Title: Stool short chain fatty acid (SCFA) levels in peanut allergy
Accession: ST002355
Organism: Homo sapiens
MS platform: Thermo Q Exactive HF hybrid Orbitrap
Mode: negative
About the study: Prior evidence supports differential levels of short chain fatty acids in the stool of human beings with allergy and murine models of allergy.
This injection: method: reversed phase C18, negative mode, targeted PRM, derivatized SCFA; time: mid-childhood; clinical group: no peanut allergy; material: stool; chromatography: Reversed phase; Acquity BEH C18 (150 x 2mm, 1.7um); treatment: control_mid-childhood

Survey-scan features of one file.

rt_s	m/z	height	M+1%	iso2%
637	290.198	1.9e4	24	-
637	305.119	7.1e3	-	-
637	327.218	7.0e3	-	-
637	251.123	5.5e3	-	-
637	174.998	1.1e4	-	-
637	235.993	7.6e3	-	-
637	166.926	7.5e3	-	-
637	191.107	6.3e3	-	-
637	181.017	5.6e3	-	-
637	200.933	4.7e3	-	-
637	297.048	6.2e3	-	-
637	315.058	5.5e3	-	-
637	295.117	4.7e3	-	-
638	391.898	5.2e3	-	-
638	164.897	4.6e3	-	-
638	415.867	5.9e3	-	-
638	316.888	5.5e3	-	-
638	475.198	5.1e3	-	-
638	181.016	8.7e3	-	-
638	366.888	5.0e3	-	-
638	285.208	4.9e3	-	-
639	320.081	1.1e4	-	-
639	184.895	5.1e3	-	-
639	235.990	1.3e4	-	-
639	242.875	7.8e3	-	-
639	243.010	5.2e3	-	-
640	414.151	6.7e3	-	-
640	290.950	4.8e3	-	-
640	232.998	4.7e3	-	-
640	344.980	4.6e3	-	-
640	162.019	1.0e4	-	-
640	196.947	6.7e3	-	-
640	280.939	5.1e3	-	-
641	195.924	5.0e3	-	-
641	285.993	5.4e3	-	-
641	252.884	5.1e3	-	-
641	355.862	4.8e3	-	-
641	239.015	4.7e3	-	-
641	156.895	4.7e3	-	-
642	339.912	9.1e3	-	-
642	278.972	5.6e3	-	-
642	327.192	5.0e3	-	-
642	362.173	4.9e3	-	-
642	345.895	4.6e3	-	-
642	168.920	4.8e3	-	-
642	152.022	7.0e3	-	-
642	261.915	4.6e3	-	-
643	210.937	4.8e3	-	-
643	255.151	2.0e4	-	-
643	235.862	1.3e4	-	-
643	247.887	5.3e3	-	-
643	184.896	4.5e3	-	-
643	397.091	1.8e4	-	-
643	249.905	4.8e3	-	-
643	248.891	4.7e3	-	-
644	164.897	4.8e3	-	-
644	422.184	1.4e4	-	-
645	313.116	1.7e4	-	-
645	295.882	5.2e3	-	-
645	286.097	1.3e4	-	-
645	288.094	5.2e3	-	-
645	296.126	5.1e3	-	-
645	310.863	4.7e3	-	-
645	315.182	9.9e3	-	-
645	210.929	4.8e3	-	-
645	420.860	4.8e3	-	-
646	358.862	5.3e3	-	-
646	436.102	8.2e3	-	-
646	195.925	4.7e3	-	-
647	255.822	5.6e3	-	-
647	415.867	5.5e3	-	-
647	320.872	5.0e3	-	-
647	292.871	4.8e3	-	-
647	269.907	5.8e3	-	-
647	375.845	4.9e3	-	-
647	272.955	4.9e3	-	-
647	301.935	4.6e3	-	-
647	455.143	4.6e3	-	-
648	482.206	1.3e4	-	-
648	214.892	5.9e3	-	-
648	154.918	5.2e3	-	-
648	380.924	5.1e3	-	-
648	388.860	5.0e3	-	-
648	226.901	4.6e3	-	-
649	196.947	8.0e3	-	-
649	262.852	5.0e3	-	-
649	173.944	5.1e3	-	-
649	483.334	1.3e4	-	-
649	235.991	1.2e4	-	-
649	339.912	7.2e3	-	-
649	157.931	4.8e3	-	-
649	243.011	5.2e3	-	-
649	207.984	4.7e3	-	-
650	323.169	4.6e3	-	-
650	174.997	1.9e4	-	-
650	343.080	1.3e4	-	-
650	411.856	6.0e3	-	-
650	188.035	7.8e3	-	-
650	374.209	6.3e3	-	-
650	242.875	8.9e3	-	-
650	221.950	6.3e3	-	-
651	187.134	1.6e4	-	-
651	299.064	1.0e4	-	-
651	272.045	1.0e4	-	-
651	181.016	9.4e3	-	-
651	266.948	9.2e3	-	-
651	237.945	7.0e3	-	-
651	167.836	5.8e3	-	-
651	228.960	4.6e3	-	-
651	185.006	4.8e3	-	-
651	312.859	4.8e3	-	-
651	247.963	4.6e3	-	-
651	339.912	7.6e3	-	-
651	352.873	5.0e3	-	-
652	356.230	2.4e4	23	-
652	324.140	6.8e3	-	-
652	186.914	5.3e3	-	-
652	289.891	5.2e3	-	-
652	351.125	5.1e3	-	-
652	278.134	6.8e3	-	-
652	210.930	4.9e3	-	-
653	464.277	9.6e3	-	-
653	198.922	4.7e3	-	-
654	481.043	7.3e3	-	-
655	339.912	8.3e3	-	-
655	232.945	5.0e3	-	-
655	433.838	4.7e3	-	-
655	294.074	4.6e3	-	-
655	265.143	2.0e4	-	-
655	171.019	4.9e3	-	-
656	445.832	5.5e3	-	-
656	333.130	5.0e3	-	-
656	333.137	8.9e3	-	-
656	280.939	5.5e3	-	-
657	339.912	8.4e3	-	-
657	361.064	5.3e3	-	-
658	269.053	7.0e3	-	-
658	436.200	5.3e3	-	-
658	235.992	1.2e4	-	-
